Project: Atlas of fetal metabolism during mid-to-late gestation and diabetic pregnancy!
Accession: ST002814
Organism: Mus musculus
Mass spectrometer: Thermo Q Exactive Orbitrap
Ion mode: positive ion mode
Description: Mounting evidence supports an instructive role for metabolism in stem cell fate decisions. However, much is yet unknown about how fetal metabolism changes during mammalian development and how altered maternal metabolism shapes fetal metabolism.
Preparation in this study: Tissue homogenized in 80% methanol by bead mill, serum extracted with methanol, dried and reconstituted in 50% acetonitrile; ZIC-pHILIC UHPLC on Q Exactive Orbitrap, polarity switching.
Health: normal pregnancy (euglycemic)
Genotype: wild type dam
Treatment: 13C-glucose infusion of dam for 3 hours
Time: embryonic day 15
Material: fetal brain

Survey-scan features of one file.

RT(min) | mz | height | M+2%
16.99 | 176.937 | 5.4e4 | -
16.99 | 338.805 | 4.5e4 | -
16.99 | 644.707 | 4.3e4 | -
16.99 | 94.954 | 4.2e4 | -
16.99 | 744.663 | 4.1e4 | 45
16.99 | 94.906 | 3.4e4 | -
16.99 | 544.752 | 2.9e4 | -
16.99 | 706.706 | 2.7e4 | -
16.99 | 608.750 | 2.6e4 | -
16.99 | 222.901 | 2.6e4 | -
16.99 | 164.897 | 2.5e4 | -
16.99 | 94.927 | 2.1e4 | -
16.99 | 446.793 | 2.1e4 | -
16.99 | 646.705 | 1.7e4 | -
16.99 | 384.793 | 1.7e4 | -
16.99 | 420.751 | 1.6e4 | -
16.99 | 928.601 | 1.6e4 | -
16.99 | 482.751 | 1.4e4 | -
16.99 | 245.979 | 1.3e4 | -
16.99 | 782.618 | 1.3e4 | -
16.99 | 726.683 | 1.2e4 | -
16.99 | 582.707 | 1.2e4 | -
16.99 | 178.937 | 1.2e4 | -
16.99 | 708.705 | 1.2e4 | -
16.99 | 766.643 | 1.1e4 | -
16.99 | 508.794 | 1.1e4 | -
16.99 | 300.201 | 6.3e3 | -
17.05 | 360.813 | 2.1e5 | -
17.05 | 460.769 | 1.0e5 | -
17.05 | 300.811 | 1.0e5 | -
17.05 | 180.871 | 9.6e4 | -
17.05 | 422.813 | 9.3e4 | -
17.05 | 243.980 | 8.9e4 | -
17.05 | 522.769 | 7.1e4 | -
17.05 | 277.094 | 6.2e4 | 15
17.05 | 362.811 | 5.6e4 | -
17.05 | 660.681 | 5.5e4 | 48
17.05 | 624.724 | 5.0e4 | -
17.05 | 354.779 | 4.2e4 | -
17.05 | 560.725 | 3.9e4 | -
17.05 | 94.940 | 3.7e4 | -
17.05 | 462.767 | 3.6e4 | -
17.05 | 722.680 | 3.3e4 | -
17.05 | 424.811 | 2.7e4 | -
17.05 | 421.172 | 2.5e4 | -
17.05 | 400.767 | 2.5e4 | -
17.05 | 98.926 | 2.4e4 | -
17.05 | 524.767 | 2.3e4 | -
17.05 | 844.619 | 2.2e4 | -
17.05 | 724.680 | 2.0e4 | -
17.05 | 806.663 | 2.0e4 | -
17.05 | 860.594 | 1.9e4 | -
17.05 | 740.654 | 1.7e4 | -
17.05 | 562.723 | 1.6e4 | -
17.05 | 944.576 | 1.6e4 | -
17.05 | 824.637 | 1.5e4 | -
17.05 | 692.680 | 1.4e4 | -
17.05 | 846.618 | 1.4e4 | -
17.05 | 342.827 | 1.3e4 | -
17.05 | 498.726 | 1.3e4 | -
17.05 | 682.662 | 1.2e4 | -
17.05 | 792.636 | 1.2e4 | -
17.05 | 684.693 | 1.1e4 | -
17.05 | 178.810 | 1.1e4 | -
17.05 | 784.649 | 1.1e4 | -
17.05 | 882.574 | 1.1e4 | -
17.05 | 634.716 | 1.1e4 | -
17.05 | 753.648 | 1.1e4 | -
17.05 | 652.693 | 9.4e3 | -
17.05 | 803.625 | 9.3e3 | -
17.05 | 633.716 | 8.3e3 | -
17.05 | 238.179 | 8.0e3 | -
17.05 | 200.921 | 7.9e3 | -
17.05 | 800.590 | 7.8e3 | -
17.05 | 794.639 | 7.7e3 | -
17.11 | 314.787 | 2.1e5 | -
17.11 | 238.875 | 2.0e5 | -
17.11 | 438.787 | 1.3e5 | -
17.11 | 288.006 | 1.0e5 | 15
17.11 | 79.990 | 9.7e4 | -
17.11 | 622.725 | 9.6e4 | -
17.11 | 234.839 | 9.1e4 | -
17.11 | 476.743 | 8.8e4 | -
17.11 | 378.785 | 8.7e4 | -
17.11 | 638.699 | 7.4e4 | -
17.11 | 538.743 | 7.2e4 | -
17.11 | 316.785 | 6.9e4 | -
17.11 | 398.769 | 5.6e4 | -
17.11 | 198.922 | 5.6e4 | -
17.11 | 440.785 | 5.2e4 | -
17.11 | 240.873 | 4.5e4 | -
17.11 | 137.980 | 4.2e4 | -
17.11 | 232.040 | 4.0e4 | -
17.11 | 640.698 | 3.9e4 | 61
17.11 | 478.741 | 3.8e4 | -
17.11 | 760.637 | 3.6e4 | 62
17.11 | 176.883 | 3.5e4 | -
17.11 | 540.741 | 3.4e4 | -
17.11 | 414.743 | 3.4e4 | -
17.11 | 738.654 | 3.0e4 | -
17.11 | 676.655 | 2.9e4 | -
17.11 | 370.753 | 2.5e4 | -
17.11 | 822.637 | 2.3e4 | -
17.11 | 576.699 | 2.1e4 | -
17.11 | 678.653 | 1.8e4 | -
17.11 | 176.865 | 1.8e4 | -
17.11 | 416.741 | 1.7e4 | -
17.11 | 862.592 | 1.7e4 | -
17.11 | 176.844 | 1.5e4 | -
17.11 | 838.611 | 1.4e4 | -
17.11 | 356.777 | 1.4e4 | -
17.11 | 741.659 | 1.4e4 | -
17.11 | 280.827 | 1.4e4 | -
17.11 | 216.909 | 1.4e4 | -
17.11 | 578.697 | 1.4e4 | -
17.11 | 776.610 | 1.3e4 | -
17.11 | 962.547 | 1.3e4 | -
17.11 | 840.610 | 1.3e4 | -
17.11 | 626.724 | 1.3e4 | -
17.11 | 876.567 | 1.3e4 | -
17.11 | 842.613 | 1.3e4 | -
17.11 | 198.898 | 1.2e4 | -
17.11 | 351.098 | 1.2e4 | -
17.11 | 81.988 | 1.2e4 | -
17.11 | 742.657 | 1.2e4 | -
17.11 | 332.161 | 1.1e4 | -
17.11 | 611.703 | 1.1e4 | -
17.11 | 436.724 | 1.1e4 | -
17.11 | 702.671 | 1.0e4 | -
17.11 | 711.658 | 9.8e3 | -
17.11 | 700.667 | 9.4e3 | -
17.11 | 664.679 | 9.1e3 | -
17.11 | 81.018 | 9.0e3 | -
17.11 | 775.661 | 9.0e3 | -
17.11 | 802.626 | 8.4e3 | -
17.11 | 752.647 | 7.4e3 | -
17.16 | 176.848 | 4.7e4 | -
17.16 | 153.958 | 2.7e4 | -
17.16 | 798.592 | 1.6e4 | -
17.16 | 691.680 | 1.5e4 | -
17.16 | 157.979 | 1.4e4 | -
17.16 | 112.931 | 1.3e4 | -
17.16 | 683.694 | 1.2e4 | -
17.16 | 610.702 | 1.1e4 | -
17.16 | 591.725 | 1.0e4 | -
17.16 | 826.638 | 1.0e4 | -
17.16 | 922.593 | 1.0e4 | -
17.16 | 260.898 | 1.0e4 | -
17.16 | 698.636 | 1.0e4 | -
17.16 | 139.978 | 7.8e3 | -
17.22 | 94.920 | 3.3e4 | -
17.22 | 176.939 | 3.3e4 | -
17.22 | 250.064 | 9.1e3 | -
17.22 | 783.649 | 9.0e3 | -
17.22 | 653.692 | 8.5e3 | -
17.22 | 249.946 | 8.1e3 | -
17.28 | 151.086 | 6.1e3 | -
17.28 | 118.050 | 6.1e3 | -
17.33 | 212.131 | 2.5e4 | -
17.33 | 603.715 | 8.4e3 | -
17.33 | 776.662 | 6.4e3 | -
17.40 | 212.074 | 9.4e3 | -
17.40 | 235.080 | 5.9e3 | -
17.45 | 147.113 | 6.6e3 | -
17.57 | 183.101 | 5.4e3 | -
17.62 | 778.609 | 6.8e3 | -
17.62 | 198.123 | 5.7e3 | -
17.62 | 700.666 | 5.5e3 | -
17.62 | 898.550 | 4.9e3 | -
17.68 | 876.567 | 6.3e3 | -
17.68 | 658.605 | 4.9e3 | -
17.74 | 212.011 | 3.4e4 | -
17.74 | 418.755 | 1.1e4 | -
17.74 | 536.668 | 9.6e3 | -
17.74 | 235.117 | 6.6e3 | -
17.74 | 250.154 | 6.3e3 | -
17.74 | 387.962 | 6.2e3 | -
17.74 | 280.844 | 5.8e3 | -
17.74 | 164.128 | 4.8e3 | -
17.74 | 230.174 | 4.4e3 | -
17.80 | 336.810 | 1.8e4 | -
17.80 | 372.777 | 1.7e4 | -
17.80 | 454.724 | 1.4e4 | -
17.80 | 292.830 | 8.6e3 | -
17.80 | 456.721 | 7.2e3 | -
17.80 | 538.666 | 6.9e3 | -
17.80 | 260.898 | 6.2e3 | -
17.80 | 198.898 | 5.8e3 | -
17.80 | 169.086 | 5.6e3 | -
17.80 | 228.885 | 4.9e3 | -
17.80 | 99.056 | 4.9e3 | -
17.80 | 220.177 | 4.5e3 | -
17.86 | 212.175 | 4.6e4 | -
17.86 | 250.843 | 3.3e4 | -
17.86 | 234.865 | 3.1e4 | 41
17.86 | 172.919 | 2.8e4 | -
17.86 | 254.864 | 2.3e4 | -
17.86 | 290.831 | 2.0e4 | -
17.86 | 332.788 | 1.6e4 | -
17.86 | 212.852 | 1.2e4 | -
17.86 | 332.841 | 1.1e4 | -
17.86 | 520.693 | 1.1e4 | -
17.86 | 402.781 | 7.5e3 | -
17.86 | 374.775 | 7.4e3 | -
17.86 | 334.787 | 7.1e3 | -
17.86 | 440.746 | 6.5e3 | -
17.86 | 376.802 | 5.3e3 | -
17.86 | 522.692 | 5.3e3 | -
17.86 | 278.211 | 5.2e3 | -
17.86 | 256.862 | 4.8e3 | -
17.91 | 356.803 | 1.9e4 | -
17.91 | 238.891 | 1.8e4 | -
17.91 | 438.749 | 1.4e4 | -
17.91 | 320.836 | 1.2e4 | -
17.91 | 410.818 | 1.1e4 | -
17.91 | 250.896 | 1.0e4 | -
17.91 | 358.801 | 9.9e3 | -
17.91 | 252.841 | 6.7e3 | -
17.91 | 294.885 | 6.3e3 | -
17.91 | 212.911 | 5.2e3 | -
17.97 | 152.920 | 3.6e4 | 29
17.97 | 194.877 | 3.4e4 | -
17.97 | 274.858 | 2.5e4 | -
17.97 | 316.815 | 1.7e4 | -
17.97 | 174.896 | 1.1e4 | -
17.97 | 422.775 | 9.1e3 | -
17.97 | 212.074 | 8.9e3 | -
17.97 | 235.903 | 8.5e3 | -
17.97 | 276.855 | 7.9e3 | -
17.97 | 372.863 | 7.1e3 | -
17.97 | 504.720 | 6.9e3 | -
17.97 | 134.081 | 6.5e3 | -
17.97 | 282.880 | 5.5e3 | -
17.97 | 342.827 | 5.4e3 | -
17.97 | 138.066 | 4.8e3 | -
18.02 | 218.891 | 4.3e4 | -
18.02 | 212.064 | 2.6e4 | -
18.02 | 300.841 | 1.5e4 | -
18.02 | 196.878 | 1.1e4 | -
18.02 | 394.845 | 9.8e3 | -
18.02 | 200.935 | 8.3e3 | -
18.02 | 212.117 | 7.5e3 | -
18.02 | 328.874 | 6.9e3 | -
18.02 | 212.941 | 6.4e3 | -
18.08 | 234.869 | 2.7e4 | -
18.08 | 258.884 | 2.1e4 | -
18.08 | 156.945 | 2.0e4 | -
18.08 | 220.889 | 1.4e4 | -
18.08 | 234.922 | 9.9e3 | -
18.08 | 235.956 | 9.7e3 | -
18.08 | 222.917 | 8.4e3 | -
18.08 | 218.042 | 8.2e3 | -
18.08 | 244.925 | 6.8e3 | -
18.08 | 228.006 | 6.5e3 | -
18.08 | 260.882 | 6.1e3 | -
18.08 | 406.800 | 5.9e3 | -
18.08 | 278.912 | 5.8e3 | -
18.08 | 87.045 | 3.5e3 | -
18.14 | 184.920 | 5.0e4 | -
18.14 | 178.903 | 2.9e4 | -
18.14 | 136.946 | 2.9e4 | -
18.14 | 142.026 | 2.8e4 | -
18.14 | 219.929 | 1.6e4 | -
18.14 | 158.922 | 1.1e4 | -
18.14 | 211.957 | 1.1e4 | -
18.14 | 454.812 | 6.0e3 | -
18.20 | 209.069 | 7.0e4 | 6
18.20 | 202.918 | 4.0e4 | -
18.20 | 218.895 | 3.2e4 | -
18.20 | 289.933 | 1.6e4 | -
18.20 | 242.910 | 1.4e4 | -
18.20 | 356.889 | 1.3e4 | -
18.20 | 284.867 | 1.1e4 | -
18.20 | 180.904 | 1.1e4 | -
18.20 | 312.899 | 1.0e4 | -
18.20 | 250.891 | 9.7e3 | -
18.20 | 438.838 | 8.9e3 | -
18.20 | 204.915 | 8.8e3 | -
18.20 | 378.872 | 8.7e3 | -
18.20 | 290.917 | 8.0e3 | -
18.20 | 367.911 | 7.6e3 | -
18.20 | 118.120 | 7.2e3 | -
18.20 | 308.881 | 6.5e3 | -
18.20 | 152.923 | 5.8e3 | -
18.20 | 138.944 | 5.5e3 | -
18.20 | 171.172 | 5.2e3 | -
18.20 | 198.007 | 5.0e3 | -
18.20 | 400.880 | 4.8e3 | -
18.20 | 266.907 | 4.8e3 | -
18.20 | 313.933 | 4.5e3 | -
18.20 | 200.201 | 4.1e3 | -
18.26 | 434.867 | 7.2e3 | -
18.26 | 312.891 | 6.7e3 | -
18.32 | 390.876 | 9.5e3 | -
18.38 | 422.863 | 7.9e3 | -
18.38 | 234.917 | 7.8e3 | -
18.38 | 175.119 | 7.4e3 | -
18.38 | 225.123 | 4.9e3 | -
18.38 | 286.201 | 4.3e3 | -
18.44 | 212.060 | 4.1e4 | -
18.50 | 128.953 | 7.9e4 | -
18.50 | 140.971 | 2.3e4 | -
18.50 | 228.950 | 9.2e3 | -
18.50 | 292.907 | 5.7e3 | -
18.50 | 276.886 | 4.6e3 | -
18.50 | 171.089 | 4.2e3 | -
18.50 | 103.087 | 4.1e3 | -
18.50 | 156.980 | 4.0e3 | -
18.56 | 219.982 | 3.3e4 | -
18.56 | 198.962 | 8.0e3 | -
18.56 | 188.941 | 7.3e3 | -
18.56 | 118.052 | 6.6e3 | -
18.56 | 296.917 | 3.7e3 | -
18.62 | 226.936 | 1.5e4 | -
18.62 | 164.930 | 1.1e4 | -
18.68 | 212.129 | 4.2e4 | -
18.68 | 202.921 | 3.6e4 | -
18.68 | 142.948 | 2.1e4 | -
18.68 | 218.948 | 1.8e4 | -
18.68 | 268.893 | 1.1e4 | -
18.68 | 184.961 | 6.6e3 | -
18.68 | 118.100 | 5.6e3 | -
18.68 | 216.123 | 5.2e3 | -
18.68 | 296.051 | 5.1e3 | -
18.68 | 405.199 | 4.7e3 | -
18.68 | 240.170 | 4.0e3 | -
18.74 | 212.178 | 5.1e4 | -
18.74 | 186.944 | 4.6e4 | -
18.74 | 168.946 | 3.3e4 | -
18.74 | 212.117 | 1.1e4 | -
18.74 | 359.921 | 9.8e3 | -
18.74 | 206.943 | 7.3e3 | -
18.74 | 180.964 | 5.0e3 | -
18.74 | 220.925 | 4.6e3 | -
18.74 | 237.001 | 4.3e3 | -
18.85 | 212.060 | 3.3e4 | -
18.85 | 177.993 | 7.5e3 | -
18.85 | 217.950 | 6.9e3 | -
18.85 | 126.053 | 6.4e3 | -
18.85 | 199.014 | 5.1e3 | -
18.85 | 250.933 | 4.5e3 | -
18.92 | 212.126 | 3.4e4 | -
18.92 | 306.928 | 5.2e3 | -
18.97 | 212.013 | 4.9e4 | -
18.97 | 262.938 | 6.7e3 | -
18.97 | 274.959 | 6.7e3 | -
18.97 | 121.973 | 6.1e3 | -
18.97 | 340.028 | 4.6e3 | -
18.97 | 264.933 | 4.0e3 | -
18.97 | 171.054 | 4.0e3 | -
19.03 | 143.039 | 1.3e5 | -
19.03 | 203.955 | 2.9e4 | -
19.03 | 212.139 | 1.0e4 | -
19.03 | 452.880 | 6.7e3 | -
19.03 | 189.123 | 4.5e3 | -
19.03 | 239.932 | 3.6e3 | -
19.09 | 384.904 | 7.2e3 | -
19.09 | 143.070 | 4.8e3 | -
19.09 | 84.045 | 4.3e3 | -
19.15 | 297.959 | 2.7e4 | -
19.15 | 406.887 | 7.8e3 | -
19.15 | 100.040 | 5.1e3 | -
19.15 | 298.921 | 4.8e3 | -
19.15 | 342.169 | 4.4e3 | -
19.15 | 215.076 | 4.2e3 | -
19.15 | 207.073 | 4.2e3 | -
19.21 | 296.925 | 2.0e4 | -
19.21 | 362.897 | 7.6e3 | -
19.21 | 122.970 | 6.1e3 | -
19.21 | 118.073 | 5.6e3 | -
19.21 | 187.132 | 4.3e3 | -
19.21 | 103.087 | 3.6e3 | -
19.21 | 279.093 | 3.6e3 | -
19.21 | 154.086 | 3.4e3 | -
19.26 | 212.063 | 4.0e4 | -
19.26 | 76.040 | 2.3e4 | -
19.26 | 321.912 | 6.0e3 | -
19.26 | 347.981 | 4.3e3 | -
19.32 | 212.175 | 4.8e4 | -
19.32 | 212.130 | 4.4e4 | -
19.32 | 179.010 | 5.2e3 | -
19.32 | 116.107 | 4.2e3 | -
19.32 | 104.099 | 4.0e3 | -
19.38 | 212.136 | 1.3e4 | -
19.38 | 212.121 | 8.6e3 | -
19.38 | 87.045 | 3.9e3 | -
19.44 | 172.169 | 4.3e3 | -
19.44 | 415.915 | 3.4e3 | -
19.50 | 212.078 | 1.0e4 | -
19.50 | 352.937 | 4.3e3 | -
19.56 | 212.058 | 2.2e4 | -
19.56 | 187.096 | 6.0e3 | -
19.56 | 360.901 | 5.3e3 | -
19.56 | 161.050 | 4.9e3 | -
19.56 | 187.107 | 4.5e3 | -
19.56 | 112.076 | 4.0e3 | -
19.62 | 80.025 | 4.3e3 | -
19.62 | 328.978 | 3.7e3 | -
19.68 | 162.070 | 1.2e4 | -
19.68 | 294.025 | 7.6e3 | -
